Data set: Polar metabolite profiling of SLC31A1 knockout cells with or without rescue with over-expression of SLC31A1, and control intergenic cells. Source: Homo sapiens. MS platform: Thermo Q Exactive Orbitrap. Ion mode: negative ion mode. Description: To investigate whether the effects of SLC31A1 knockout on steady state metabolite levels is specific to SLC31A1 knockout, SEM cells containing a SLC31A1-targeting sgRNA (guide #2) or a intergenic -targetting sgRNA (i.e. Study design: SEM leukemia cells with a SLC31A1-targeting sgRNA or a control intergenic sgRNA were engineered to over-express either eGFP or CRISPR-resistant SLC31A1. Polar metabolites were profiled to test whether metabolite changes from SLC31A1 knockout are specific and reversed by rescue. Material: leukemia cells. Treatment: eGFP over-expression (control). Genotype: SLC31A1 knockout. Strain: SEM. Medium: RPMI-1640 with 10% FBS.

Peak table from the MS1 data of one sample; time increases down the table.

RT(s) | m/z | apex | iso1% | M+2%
363 | 131.091 | 2.7e6 | - | -
363 | 362.974 | 9.6e5 | - | -
363 | 112.999 | 6.2e5 | - | -
363 | 303.045 | 5.0e5 | - | -
363 | 595.975 | 3.3e5 | - | -
363 | 427.956 | 3.2e5 | - | -
363 | 271.046 | 3.1e5 | - | -
363 | 289.921 | 3.0e5 | - | -
365 | 464.004 | 1.5e6 | - | -
365 | 80.780 | 1.4e6 | - | -
365 | 762.965 | 7.7e5 | - | -
365 | 395.181 | 7.2e5 | - | -
365 | 363.012 | 7.2e5 | - | -
365 | 295.885 | 7.2e5 | - | -
365 | 214.053 | 5.3e5 | - | -
365 | 561.987 | 5.2e5 | - | -
365 | 121.029 | 3.1e5 | - | -
366 | 593.978 | 3.6e6 | 27 | -
366 | 384.975 | 1.7e6 | - | -
366 | 80.778 | 9.5e5 | - | -
366 | 256.236 | 3.1e5 | - | -
366 | 167.004 | 3.0e5 | - | -
367 | 275.033 | 3.8e5 | - | -
368 | 106.041 | 7.9e5 | - | -
368 | 802.929 | 5.8e5 | - | -
368 | 395.168 | 5.0e5 | - | -
368 | 152.985 | 3.6e5 | - | -
369 | 395.995 | 7.7e5 | - | -
369 | 394.749 | 6.2e5 | - | -
369 | 157.123 | 3.2e5 | - | -
371 | 551.043 | 8.0e5 | - | -
371 | 231.989 | 5.0e5 | - | -
371 | 199.991 | 4.3e5 | - | -
371 | 311.995 | 3.4e5 | - | -
371 | 456.939 | 3.3e5 | - | -
371 | 171.988 | 3.1e5 | - | -
371 | 550.047 | 3.0e5 | - | -
372 | 176.056 | 1.7e6 | - | -
372 | 91.029 | 7.0e5 | - | -
372 | 394.877 | 3.9e5 | - | -
372 | 183.013 | 3.4e5 | - | -
374 | 306.967 | 4.0e5 | - | -
374 | 98.025 | 3.8e5 | - | -
374 | 209.003 | 3.2e5 | - | -
376 | 287.923 | 4.8e5 | - | -
377 | 395.015 | 6.6e5 | - | -
377 | 813.922 | 5.3e5 | - | -
377 | 211.018 | 3.9e5 | - | -
377 | 274.993 | 3.1e5 | - | -
377 | 306.961 | 3.1e5 | - | -
378 | 582.019 | 3.5e5 | - | -
379 | 203.083 | 3.0e6 | - | -
379 | 583.015 | 1.4e6 | 34 | -
379 | 459.906 | 5.8e5 | - | -
379 | 112.999 | 5.6e5 | - | -
379 | 395.053 | 4.6e5 | - | -
379 | 301.020 | 4.2e5 | - | -
379 | 394.872 | 3.4e5 | - | -
380 | 148.044 | 2.5e6 | - | -
380 | 83.025 | 7.2e5 | - | -
380 | 157.062 | 5.1e5 | - | -
380 | 394.908 | 4.2e5 | - | -
380 | 133.031 | 4.1e5 | - | -
380 | 151.994 | 3.7e5 | - | -
382 | 154.058 | 2.4e6 | - | -
382 | 115.021 | 9.3e5 | - | -
382 | 395.995 | 6.3e5 | - | -
382 | 169.008 | 5.0e5 | - | -
382 | 204.086 | 4.8e5 | - | -
382 | 192.998 | 4.6e5 | - | -
382 | 465.008 | 4.5e5 | - | -
382 | 396.934 | 4.3e5 | - | -
382 | 395.934 | 3.5e5 | - | -
382 | 434.128 | 3.4e5 | - | -
384 | 154.995 | 3.9e5 | - | -
384 | 214.053 | 3.6e5 | - | -
385 | 170.995 | 3.4e5 | - | -
387 | 834.901 | 3.7e5 | - | -
387 | 139.023 | 3.1e5 | - | -
388 | 627.946 | 5.9e5 | - | -
388 | 462.918 | 1.9e6 | 27 | 9
388 | 395.174 | 6.3e5 | - | -
388 | 121.051 | 3.8e5 | - | -
388 | 813.922 | 3.7e5 | - | -
388 | 461.905 | 3.3e5 | - | -
388 | 87.996 | 3.2e5 | - | -
390 | 261.042 | 7.3e5 | - | -
390 | 495.976 | 6.4e5 | - | -
392 | 198.041 | 5.0e5 | - | -
393 | 72.993 | 1.6e6 | - | -
393 | 394.756 | 6.5e5 | - | -
393 | 395.167 | 4.2e5 | - | -
393 | 197.977 | 3.7e5 | - | -
393 | 394.900 | 3.2e5 | - | -
395 | 306.967 | 4.0e5 | - | -
395 | 154.996 | 3.7e5 | - | -
395 | 121.029 | 3.7e5 | - | -
395 | 157.123 | 3.2e5 | - | -
395 | 183.013 | 3.1e5 | - | -
396 | 568.982 | 3.8e5 | - | -
